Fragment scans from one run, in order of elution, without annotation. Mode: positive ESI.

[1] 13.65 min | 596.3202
# Product m/z, RA
184.0790, 100
133.0381, 50
410.0091, 31
213.1350, 18
108.0160, 15
502.2250, 13
118.9800, 11
451.1790, 9
120.9030, 8
410.3800, 8
266.0380, 7
409.1421, 6
525.3110, 6
455.4371, 6
466.9601, 6
214.0431, 6
396.2850, 6
561.2340, 6
279.1081, 6
421.2180, 5
536.2470, 5
215.8640, 5

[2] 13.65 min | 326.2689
# Product m/z, RA
58.9761, 100
57.0531, 66
309.2180, 47
121.0340, 38
71.0450, 33
117.1351, 31
88.0560, 29
165.0390, 28
270.0850, 26
95.0901, 23
109.1310, 21
221.1130, 19
122.9670, 19
183.1690, 18
89.0170, 18
82.9961, 17
308.1771, 16
124.9761, 16
85.0380, 15
147.0000, 15
107.1351, 14
161.0491, 14

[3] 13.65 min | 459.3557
# Product m/z, RA
241.1660, 100
225.1051, 54
239.0480, 46
167.0000, 40
298.9300, 35
221.0780, 34
149.0630, 32
119.0220, 23
299.3481, 14
281.0060, 13
294.9460, 12
73.0340, 12
90.9590, 11
403.0881, 10
227.0270, 9
369.0380, 8
441.3591, 6
133.0600, 6
123.1301, 5
295.3661, 5
173.0311, 3
284.9271, 3

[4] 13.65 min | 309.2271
# Product m/z, RA
239.0820, 100
221.1461, 82
224.9991, 44
73.0160, 20
91.0250, 18
57.0280, 14
293.2240, 10
82.9470, 8
69.0640, 7
250.9641, 7
123.1431, 6
111.0200, 6
97.0951, 6
85.0640, 6
275.1901, 6
109.0520, 5
149.0831, 5
226.8950, 5
265.1750, 5
81.0120, 5
121.1370, 5
71.0941, 5

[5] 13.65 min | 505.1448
# Product m/z, RA
165.0640, 100
121.0130, 70
167.0570, 44
411.1470, 44
122.9960, 16
165.9771, 16
291.2160, 15
487.4101, 12
119.0590, 12
400.9700, 11
133.1290, 10
299.0521, 10
301.2620, 9
459.2140, 9
333.2061, 8
249.9771, 8
445.2510, 7
108.1101, 7
340.9731, 7
90.1060, 6
416.9841, 6
431.1170, 6

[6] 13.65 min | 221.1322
# Product m/z, RA
143.1050, 100
91.0510, 98
72.9940, 43
179.0891, 33
164.9760, 24
57.0570, 20
105.1001, 19
137.0950, 19
161.0690, 18
128.1100, 8
95.0441, 8
193.1060, 7
175.0800, 5
133.1340, 5
151.0820, 4
123.1020, 4
147.0710, 3
109.1080, 3
119.1020, 3
192.0480, 3
55.0441, 3
203.1000, 2

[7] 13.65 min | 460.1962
# Product m/z, RA
119.0721, 100
133.0291, 32
135.1181, 11
120.1040, 7
150.1041, 6
265.0560, 6
150.9650, 6
97.0230, 3
242.1620, 3
82.0650, 3
107.0550, 3
216.2290, 2
173.0340, 2
225.0410, 2

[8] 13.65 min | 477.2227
# Product m/z, RA
119.0540, 100
133.0150, 34
135.0921, 20
370.1300, 18
296.1790, 15
239.0721, 15
240.0630, 14
225.0811, 13
221.0670, 12
226.0930, 12
120.0711, 11
222.0460, 11
295.1800, 11
148.9521, 10
265.1440, 10
299.0100, 10
299.8740, 9
150.0440, 9
167.0690, 9
150.9890, 9
369.1430, 7
300.2550, 6

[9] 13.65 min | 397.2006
# Product m/z, RA
119.0311, 100
120.0971, 63
135.0470, 5
136.0731, 4
91.0411, 3
95.0831, 2
160.1201, 2
159.0640, 2
56.8991, 2
102.1061, 2
107.0750, 2
123.0770, 2
133.1210, 2

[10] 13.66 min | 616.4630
# Product m/z, RA
133.0981, 100
89.0450, 95
85.0660, 44
177.0640, 38
71.0110, 33
459.3340, 16
119.1581, 16
599.5530, 15
82.9850, 14
116.9861, 13
273.2671, 12
599.2150, 10
102.0950, 8
86.9470, 8
221.2281, 7
283.1940, 5
255.1820, 5
542.2610, 5
265.2430, 5
99.1200, 5
68.9480, 4
415.1710, 4

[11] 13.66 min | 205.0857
# Product m/z, RA
149.9170, 100
165.0180, 89
164.0310, 70
191.0291, 41
188.1390, 28
149.0101, 26
56.9630, 21
159.8310, 20
119.0651, 20
87.9970, 19
125.0121, 17
161.0130, 14
135.1150, 14
92.9680, 13
128.0521, 13
133.0630, 12
131.8890, 12
94.1020, 11
120.9811, 10
136.0120, 9
91.0480, 9
110.9450, 8

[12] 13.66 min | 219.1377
# Product m/z, RA
156.0260, 100
111.9581, 57
111.0790, 52
174.0071, 49
84.0891, 32
54.9880, 27
100.9830, 22
202.9631, 21
83.1200, 20
154.9000, 17
129.0381, 17
102.0520, 14
130.0130, 14
172.8810, 14
55.9590, 14
217.2291, 13
148.0891, 13
159.9830, 12
162.0331, 10
200.0710, 10
134.1030, 10
123.0110, 9

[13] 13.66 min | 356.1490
# Product m/z, RA
328.1681, 100
301.1811, 76
119.0750, 74
286.0521, 70
310.0811, 65
73.0700, 47
91.0690, 40
120.0410, 35
284.9780, 32
56.9480, 23
92.1090, 21
311.1460, 20
319.2580, 19
73.9460, 15
300.2020, 14
249.1450, 13
201.9030, 11
85.0830, 9
84.0390, 9
270.1420, 9
303.8600, 8
123.1220, 8

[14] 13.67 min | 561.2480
# Product m/z, RA
133.0591, 100
89.0040, 25
263.2090, 25
134.1300, 18
219.1961, 15
545.3780, 15
102.0340, 14
177.0470, 9
165.0890, 9
307.1711, 7
87.0310, 6
544.2770, 6
130.1120, 5
243.0830, 5
110.9900, 5
485.3510, 4
121.1080, 4
123.1311, 4
119.1110, 4
245.2120, 4
85.0170, 3
407.2450, 3

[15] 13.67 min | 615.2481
# Product m/z, RA
541.2580, 100
597.1360, 71
83.0470, 36
485.1660, 34
313.0591, 34
597.6371, 33
559.2430, 27
369.1970, 24
501.0840, 22
357.1060, 22
331.0651, 22
216.0600, 19
569.2250, 17
555.2380, 16
224.9650, 14
329.2701, 14
133.1041, 13
230.9131, 13
84.0960, 13
119.1580, 13
401.4320, 12
499.0271, 12

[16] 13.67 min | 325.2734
# Product m/z, RA
269.0941, 100
307.2080, 80
95.0390, 37
109.0400, 30
81.0451, 30
69.0591, 30
83.0230, 27
137.0741, 25
85.0920, 24
279.0660, 23
105.0930, 22
125.1080, 22
121.0680, 20
195.0621, 20
209.2280, 18
135.0981, 17
237.0251, 16
99.0741, 16
149.0230, 15
213.0010, 15
289.1560, 15
174.9400, 14

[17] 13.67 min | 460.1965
# Product m/z, RA
119.1191, 100
120.1190, 71
133.1310, 36
134.0871, 21
135.0160, 14
150.9770, 11
136.1730, 9
241.2420, 9
166.9080, 9
150.0981, 8
121.1500, 8
148.9960, 7
227.0131, 7
301.0821, 7
225.0750, 6
266.1240, 5
443.3161, 5
81.0121, 4
82.0000, 4
221.1340, 4
238.8770, 4
299.0751, 4

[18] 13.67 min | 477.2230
# Product m/z, RA
119.0220, 100
120.0380, 48
371.0691, 39
241.0360, 35
300.9980, 33
297.0670, 33
239.1060, 32
227.0141, 30
133.0780, 29
223.1001, 25
221.0050, 24
225.0920, 24
299.0570, 19
135.0790, 18
148.9760, 17
134.0571, 16
166.9940, 16
151.0141, 15
295.0511, 15
240.1310, 13
299.9520, 10
296.2631, 10

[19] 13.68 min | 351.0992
# Product m/z, RA
136.0921, 100
295.1501, 74
100.9770, 58
137.0460, 56
124.0920, 47
228.0020, 38
333.1830, 36
123.1000, 35
132.9670, 28
102.0910, 22
95.1111, 21
121.1090, 21
125.0761, 19
68.9840, 18
277.1211, 18
184.0490, 18
81.0910, 18
135.0980, 17
239.0850, 15
291.2870, 14
202.0670, 14
107.0131, 14

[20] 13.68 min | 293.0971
# Product m/z, RA
221.1091, 100
161.0600, 41
203.0680, 38
56.9891, 25
123.0161, 19
164.8830, 15
124.0680, 12
175.0680, 9
179.1490, 8
277.1660, 8
238.1510, 7
197.0960, 3
221.7420, 3
182.0500, 3
149.1200, 2
198.1541, 2
151.0720, 2
234.2211, 2
276.3040, 2

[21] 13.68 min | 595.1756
# Product m/z, RA
409.1090, 100
212.9740, 54
121.0290, 40
501.1091, 18
535.2260, 12
123.1570, 11
533.9111, 11
357.1410, 10
443.1290, 9
358.0350, 8
222.8190, 8
315.1250, 7
567.4891, 7
407.2580, 7
577.2640, 7
475.4520, 7
507.1090, 7
492.9750, 7
181.0810, 7
578.2061, 6
209.0871, 6
317.1150, 6

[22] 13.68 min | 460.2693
# Product m/z, RA
119.0731, 100
133.0531, 31
135.0470, 13
120.0861, 9
265.1170, 6
151.0250, 6
150.0040, 5
97.0060, 4
242.1990, 3
82.0400, 3
241.1781, 3
173.0611, 3
216.1170, 3
225.0201, 2
107.1250, 2
249.1620, 2
115.0411, 2
158.9660, 2

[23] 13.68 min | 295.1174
# Product m/z, RA
224.9951, 100
91.0461, 22
73.0571, 22
57.0251, 18
227.0310, 17
222.1010, 9
221.1840, 9
239.0140, 7
193.0981, 6
165.0170, 6
277.1891, 5
133.0970, 5
95.0650, 5
123.0940, 5
175.1450, 5
249.2180, 4
83.0190, 4
85.0910, 4
137.0800, 4
161.0490, 4
203.1000, 4
109.1151, 3

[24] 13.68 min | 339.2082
# Product m/z, RA
339.2130, 100
321.1501, 19
282.9401, 17
283.2591, 15
56.9551, 11
277.1930, 8
239.1091, 8
279.1440, 7
82.9740, 6
95.0370, 6
165.0561, 6
68.9430, 6
265.1111, 5
85.0360, 5
123.1081, 4
121.0740, 4
295.1571, 4
175.0110, 4
108.9621, 3
149.1650, 3
221.1280, 3
209.1460, 3

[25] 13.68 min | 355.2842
# Product m/z, RA
119.0841, 100
91.0220, 68
284.9240, 47
72.9630, 24
302.9231, 22
340.1600, 15
299.2770, 13
109.0000, 10
95.0190, 10
269.0300, 10
267.0790, 9
249.0910, 8
337.1660, 8
97.0770, 8
133.0930, 8
85.0331, 7
281.1470, 7
123.0191, 6
199.1440, 6
319.2191, 5
165.0591, 5
149.0770, 5

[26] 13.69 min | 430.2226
# Product m/z, RA
216.1010, 100
133.0970, 89
360.1500, 49
123.1540, 32
119.0440, 26
134.0880, 23
167.0631, 17
72.9980, 12
99.0380, 12
159.0200, 11
358.8490, 10
149.0160, 10
91.1210, 10
203.1390, 8
279.1091, 8
225.0020, 7
73.9701, 7
101.9580, 7
80.9411, 7
342.2141, 7
88.0500, 6
199.1071, 6

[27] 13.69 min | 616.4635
# Product m/z, RA
133.0640, 100
89.0800, 83
71.0571, 47
177.1100, 33
599.3310, 23
85.0450, 23
87.1070, 19
83.0720, 18
437.1931, 17
460.6720, 17
121.0450, 16
600.4410, 15
361.2341, 15
119.1460, 13
517.4191, 12
68.9960, 11
581.2610, 11
73.0820, 10
479.7021, 9
428.6590, 8
120.0860, 8
133.9580, 8

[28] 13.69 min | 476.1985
# Product m/z, RA
202.1220, 100
119.0870, 90
120.0810, 56
123.0941, 53
285.0591, 49
372.1000, 47
184.1231, 44
370.1510, 38
240.0240, 34
166.9610, 32
302.0600, 31
148.9720, 30
284.1700, 29
102.1250, 27
240.9770, 26
334.9040, 26
223.1021, 25
228.1470, 24
301.0520, 24
412.1711, 23
298.1260, 22
225.9830, 22

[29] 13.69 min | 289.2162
# Product m/z, RA
271.2260, 100
99.0080, 60
121.0390, 48
85.0960, 41
95.0910, 33
229.1670, 30
243.0780, 29
148.0190, 27
133.1360, 24
109.1400, 22
247.1911, 22
215.1001, 20
171.1611, 19
107.0880, 18
165.0160, 18
145.0680, 18
173.0530, 17
197.1621, 17
96.9920, 16
149.1410, 16
187.0360, 16
56.9480, 16

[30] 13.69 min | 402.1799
# Product m/z, RA
99.0710, 100
226.0871, 55
225.0560, 54
240.1270, 40
296.0280, 37
100.0611, 35
222.0990, 34
239.0350, 30
171.0820, 23
300.0370, 22
221.0680, 21
148.9870, 21
296.3500, 20
73.0540, 15
167.0641, 14
184.9471, 14
313.9920, 14
128.9541, 11
91.0340, 9
123.0230, 9
282.0630, 9
150.0320, 9

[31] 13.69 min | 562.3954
# Product m/z, RA
133.0560, 100
263.2180, 42
89.0540, 39
545.3360, 24
133.9940, 19
102.0551, 17
176.9860, 13
119.0311, 13
219.2230, 12
447.3141, 10
307.2941, 8
208.9931, 8
120.9100, 7
191.1150, 7
87.0730, 7
111.0411, 6
147.0640, 6
129.9930, 5
167.1440, 4
103.1180, 4
297.1670, 4
544.3320, 4

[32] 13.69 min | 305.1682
# Product m/z, RA
199.1050, 100
164.0621, 95
165.0710, 72
287.2850, 21
259.1760, 17
81.0020, 13
111.0780, 13
123.1141, 12
56.9700, 12
269.2430, 11
95.0950, 10
107.1011, 9
109.0260, 9
163.1880, 9
135.0100, 8
145.0170, 8
121.0620, 8
54.9850, 8
85.0230, 7
249.1750, 7
69.0451, 7
149.0120, 7

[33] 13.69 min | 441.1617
# Product m/z, RA
99.0691, 100
119.1531, 27
351.9330, 15
352.2520, 14
88.9690, 7
181.0280, 6
132.9680, 5
423.3390, 5
184.1040, 5
57.0160, 4
70.9470, 4
85.1070, 4
176.9810, 4
381.1831, 4
102.0711, 4
127.0690, 4
335.0160, 3
424.3570, 3
140.1530, 3
422.9571, 3
164.0040, 2
413.0730, 2

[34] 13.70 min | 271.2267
# Product m/z, RA
57.0440, 100
95.0720, 90
254.1690, 68
58.0420, 61
83.0070, 60
111.0581, 54
81.0780, 53
123.0400, 51
68.9510, 47
70.9731, 46
195.0610, 44
230.0871, 41
88.0260, 38
108.9860, 38
96.0071, 35
104.0070, 35
153.0920, 33
212.2530, 33
89.8650, 31
226.1611, 31
152.1270, 30
85.0810, 29

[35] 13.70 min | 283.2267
# Product m/z, RA
142.0851, 100
88.0110, 36
54.9440, 11
56.9761, 2

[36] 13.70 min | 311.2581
# Product m/z, RA
239.0201, 100
221.1380, 71
225.0150, 35
73.0551, 19
91.0530, 18
56.9880, 13
293.1740, 11
123.0760, 8
251.0900, 8
95.0180, 7
227.0820, 7
199.1310, 6
69.0520, 5
209.2270, 5
71.0430, 5
255.2380, 5
137.1550, 4
101.0250, 4
85.0480, 4
81.0420, 4
275.1050, 3
111.0241, 3

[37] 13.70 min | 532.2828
# Product m/z, RA
100.1040, 100
123.1430, 31
84.0231, 20
125.0660, 13
395.2410, 12
279.1841, 11
83.0981, 9
159.0610, 9
285.1060, 8
81.0851, 8
202.1401, 8
122.0420, 7
184.2011, 7
102.0500, 7
85.9871, 6
95.0701, 6
140.1001, 5
170.0640, 5
152.0651, 5
112.0531, 5
124.1171, 4
133.0421, 4

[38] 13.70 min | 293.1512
# Product m/z, RA
123.0540, 100
293.1490, 76
197.0650, 14
101.0380, 11
237.0851, 8
149.0000, 8
181.0020, 5
209.0820, 4
233.1180, 4
275.1910, 3
95.0260, 2
109.1140, 2
107.1430, 2

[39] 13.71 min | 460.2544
# Product m/z, RA
119.0741, 100
133.0661, 33
135.0860, 11
120.0981, 8
150.0450, 6
265.1080, 6
151.0141, 6
241.1781, 3
97.0141, 3
107.0920, 3
239.0800, 3
81.9901, 3
242.1220, 3
216.1160, 3
173.0430, 2
81.0110, 2
158.9431, 2
115.0321, 2

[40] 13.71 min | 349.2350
# Product m/z, RA
147.0970, 100
331.2620, 36
242.9691, 33
56.9680, 32
228.9840, 29
149.0420, 23
185.1341, 20
119.0770, 19
289.1701, 18
123.0330, 18
303.1820, 15
291.3140, 15
135.0820, 15
111.0681, 12
198.9991, 12
293.1801, 10
133.0401, 10
191.1621, 10
223.1430, 10
165.0000, 10
275.0610, 10
177.0550, 10

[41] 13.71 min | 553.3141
# Product m/z, RA
335.1251, 100
239.0851, 24
241.1931, 11
240.0081, 11
296.1421, 10
298.0610, 9
222.1050, 9
222.9841, 8
240.8870, 8
227.0190, 8
225.0050, 8
297.0940, 7
138.0420, 7
371.0951, 6
224.0880, 6
226.0610, 6
372.0751, 6
242.1410, 6
221.0370, 6
167.0881, 5
149.0350, 5
359.1471, 4

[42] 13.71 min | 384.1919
# Product m/z, RA
157.1160, 100
117.0730, 88
58.9710, 77
85.0570, 73
129.1190, 49
145.0961, 42
197.1390, 40
253.1740, 36
123.1250, 35
81.0641, 34
252.7780, 31
119.1050, 29
57.0270, 27
95.0140, 25
322.3671, 24
349.1600, 24
84.0040, 23
324.2231, 22
102.1340, 22
367.1350, 21
202.2141, 21
198.0230, 20

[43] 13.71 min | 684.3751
# Product m/z, RA
359.0410, 100
355.0620, 73
429.0190, 62
239.0600, 34
285.0220, 23
225.0450, 18
73.0470, 17
149.0510, 16
118.9880, 15
299.0530, 13
340.8930, 11
90.9450, 11
133.0890, 10
167.0580, 10
429.5171, 9
279.0520, 8
220.9400, 8
135.0441, 7
281.0700, 6
418.9310, 6
387.0970, 5
372.9840, 5

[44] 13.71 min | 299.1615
# Product m/z, RA
281.1530, 100
57.0241, 49
135.0721, 33
253.2160, 33
211.0900, 26
283.0570, 25
95.1091, 23
69.0430, 23
83.1060, 20
107.1010, 20
243.0060, 19
81.1130, 15
197.1220, 15
165.0250, 14
111.0470, 14
85.0930, 13
97.0950, 13
109.1060, 12
71.0800, 12
99.0840, 11
149.0491, 10
93.0800, 10

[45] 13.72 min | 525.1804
# Product m/z, RA
469.1480, 100
412.9961, 21
507.1451, 11
360.9351, 9
238.9360, 8
123.1360, 7
187.1750, 7
336.8880, 6
413.4850, 5
225.0510, 5
307.1141, 4
393.2670, 4
184.9570, 4
359.0150, 4
83.0041, 4
87.0410, 4
241.0441, 4
285.2450, 4
270.1660, 4
121.1080, 4
337.2160, 4
430.0860, 4

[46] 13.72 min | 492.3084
# Product m/z, RA
184.0040, 100
104.0340, 34
118.9710, 23
60.0090, 14
474.2291, 12
202.0451, 8
102.0510, 7
58.9610, 6
216.1940, 5
385.0320, 5
88.0180, 5
245.1560, 4
379.2830, 4
258.0301, 3
135.0841, 3
117.0950, 3
274.1530, 3
194.1821, 3
474.8130, 3
291.7591, 3
284.7280, 3
385.3970, 3

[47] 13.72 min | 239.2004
# Product m/z, RA
119.0461, 100
91.0301, 30
221.1270, 12
56.9271, 6
72.9880, 4
123.0650, 4
183.0380, 3
133.1060, 3
137.0751, 2
69.0270, 2
95.0800, 2
165.0090, 2
197.0191, 2
81.0390, 2
89.0490, 2
108.9911, 2

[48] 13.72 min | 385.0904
# Product m/z, RA
225.0211, 100
239.1021, 46
221.0961, 39
299.0940, 26
149.0571, 21
119.1050, 20
166.9350, 17
91.0650, 17
72.9720, 16
295.0590, 16
227.0740, 14
102.0831, 13
329.1270, 12
133.1481, 12
99.0260, 9
202.1240, 8
123.0890, 7
334.7020, 6
184.1380, 5
313.0060, 4
81.0680, 3
335.1021, 3

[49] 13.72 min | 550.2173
# Product m/z, RA
335.1641, 100
241.0650, 36
240.0320, 25
239.0330, 22
227.0150, 15
222.0921, 14
224.9760, 14
371.0530, 12
223.1210, 12
224.0570, 12
301.9361, 10
166.8900, 10
226.0540, 10
149.0380, 10
296.1520, 9
138.0720, 9
371.8911, 9
297.0000, 8
355.9520, 8
300.9600, 7
299.9410, 7
221.0380, 7

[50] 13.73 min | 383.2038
# Product m/z, RA
213.0201, 100
197.1640, 91
119.0530, 83
365.3340, 29
121.0391, 28
242.1650, 27
327.2601, 26
203.1200, 23
109.1160, 20
122.9591, 19
196.8320, 18
241.1950, 18
326.8170, 17
89.0571, 17
95.0770, 14
195.0290, 14
165.0811, 14
70.9590, 13
289.0891, 12
67.0150, 12
104.9781, 12
281.1801, 12

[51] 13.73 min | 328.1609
# Product m/z, RA
239.0811, 100
221.0640, 70
225.0780, 30
310.2410, 21
123.0770, 20
99.0270, 19
56.9790, 19
268.1581, 14
202.0361, 12
80.9630, 11
109.0960, 10
102.1190, 10
175.0000, 10
72.9130, 9
90.9610, 9
227.0820, 9
153.1520, 8
82.9680, 8
84.0871, 8
94.9780, 7
58.0680, 7
165.0630, 7

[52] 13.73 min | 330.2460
# Product m/z, RA
91.0431, 100
148.9771, 73
67.0490, 33
113.0480, 31
95.0930, 27
80.9901, 18
99.0040, 17
109.0800, 17
123.1070, 15
85.0200, 14
277.1750, 12
83.0270, 12
137.0110, 11
313.3000, 10
69.0270, 9
312.1480, 9
131.1220, 9
121.0901, 8
294.9880, 8
54.8930, 8
97.0490, 8
165.0520, 8

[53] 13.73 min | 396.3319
# Product m/z, RA
89.0760, 100
85.0430, 75
133.0360, 67
239.1620, 55
56.9930, 39
71.0001, 22
379.4480, 13
336.2350, 13
151.1290, 12
101.0961, 11
176.9870, 11
83.0990, 11
88.0810, 11
378.2090, 10
302.0960, 10
141.0191, 8
361.2700, 7
121.9710, 7
86.9840, 7
96.9610, 6
226.0311, 6
121.1280, 6

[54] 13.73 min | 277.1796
# Product m/z, RA
236.0941, 100
56.9030, 53
165.0150, 32
166.0771, 28
222.0990, 23
193.0280, 19
231.1390, 17
57.9791, 16
159.1270, 16
121.0910, 15
71.0310, 14
133.0860, 14
232.2011, 13
67.0691, 13
159.9681, 13
174.8650, 12
180.1111, 12
235.1060, 11
204.1281, 11
162.1820, 11
88.8920, 10
176.0080, 9

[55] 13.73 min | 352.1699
# Product m/z, RA
137.9751, 100
98.9921, 91
124.1021, 26
123.0370, 17
81.0560, 12
89.0660, 11
115.0040, 9
170.9850, 9
57.0010, 8
101.0350, 7
202.0790, 7
133.1570, 7
85.0110, 7
195.0070, 6
136.0380, 6
256.1291, 6
335.1760, 6
54.9771, 5
164.0060, 5
74.0990, 4
84.1171, 4
59.0120, 4

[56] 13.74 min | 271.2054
# Product m/z, RA
95.0750, 100
57.0340, 95
109.0330, 71
68.9970, 59
81.0090, 57
82.9670, 52
123.0670, 48
253.1260, 47
97.0430, 44
71.0421, 42
121.0340, 39
85.0190, 34
142.0620, 32
66.9440, 32
111.0080, 32
54.9330, 30
147.1130, 30
197.1410, 30
99.0891, 29
137.1040, 29
135.0400, 28
133.0610, 25

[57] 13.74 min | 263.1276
# Product m/z, RA
95.0630, 100
123.0210, 95
133.0241, 83
109.1071, 82
245.1810, 63
81.0500, 51
83.0280, 47
56.9630, 43
69.0380, 43
147.0621, 42
107.1200, 41
121.0280, 41
217.0720, 40
221.0211, 39
203.0990, 34
207.0291, 33
189.1121, 30
92.9980, 30
159.0921, 29
66.9190, 28
137.0050, 27
161.0320, 27

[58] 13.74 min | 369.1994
# Product m/z, RA
299.0060, 100
149.0311, 88
167.0240, 83
327.1601, 27
281.0901, 17
225.0490, 10
313.1320, 7
91.0910, 6
72.9770, 5
283.0580, 5
57.0361, 2
101.1221, 2

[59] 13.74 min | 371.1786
# Product m/z, RA
129.0450, 100
111.0350, 73
285.0190, 65
91.0411, 42
72.9391, 41
101.0561, 41
147.0410, 36
355.0911, 26
71.0471, 24
301.0410, 21
57.0440, 19
148.9940, 18
166.9931, 15
151.0000, 13
268.9391, 12
298.9470, 11
169.0390, 9
179.0961, 8
83.0780, 5
283.0220, 5
137.1650, 5
315.0721, 5

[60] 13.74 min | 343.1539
# Product m/z, RA
163.0190, 100
104.9870, 78
72.9161, 23
91.0500, 21
125.0061, 14
56.9180, 14
325.1190, 14
241.1660, 13
123.0590, 11
83.0681, 11
81.0830, 9
101.0410, 8
99.0030, 7
287.1190, 7
95.0930, 7
327.2100, 6
282.9711, 6
227.1771, 5
145.1160, 5
269.0301, 5
219.8970, 5
100.0630, 5

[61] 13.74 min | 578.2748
# Product m/z, RA
119.1230, 100
133.1050, 23
156.9820, 12
129.0011, 12
281.0070, 9
278.9880, 8
279.3030, 8
427.1720, 7
202.0890, 6
515.4421, 5
80.9540, 5
103.0310, 5
148.9461, 5
102.0930, 5
135.1330, 5
532.0480, 5
123.0590, 5
88.9901, 4
68.9951, 4
444.2531, 4
524.7581, 4
285.1200, 4

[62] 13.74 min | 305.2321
# Product m/z, RA
165.0160, 100
164.0271, 95
199.1230, 64
287.2730, 12
259.2330, 12
81.0380, 11
123.0431, 10
109.1431, 10
85.0100, 8
245.0190, 8
135.1131, 7
133.1360, 6
163.0490, 6
111.1430, 6
68.9760, 5
197.0160, 5
160.9651, 5
227.1660, 5
121.0210, 4
137.0621, 4
217.1020, 4
176.9090, 4

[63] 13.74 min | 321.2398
# Product m/z, RA
303.2620, 100
98.9641, 90
261.1180, 62
109.0630, 55
81.0320, 52
123.0861, 50
121.1001, 46
149.0550, 46
95.0800, 45
135.0090, 43
68.9870, 42
137.0590, 41
85.1111, 35
177.0980, 31
97.0830, 31
209.1510, 29
88.9400, 29
233.1070, 28
221.2601, 27
70.9550, 27
133.0190, 26
191.2230, 26

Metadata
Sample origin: Homo sapiens
Instrument: Orbitrap Eclipse
Material: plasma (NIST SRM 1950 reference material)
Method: MS/MS in quadrupole linear ion trap
Dataset: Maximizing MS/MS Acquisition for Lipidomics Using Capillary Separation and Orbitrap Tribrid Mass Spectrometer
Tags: lipidomics, nanoLC, tribrid instrument
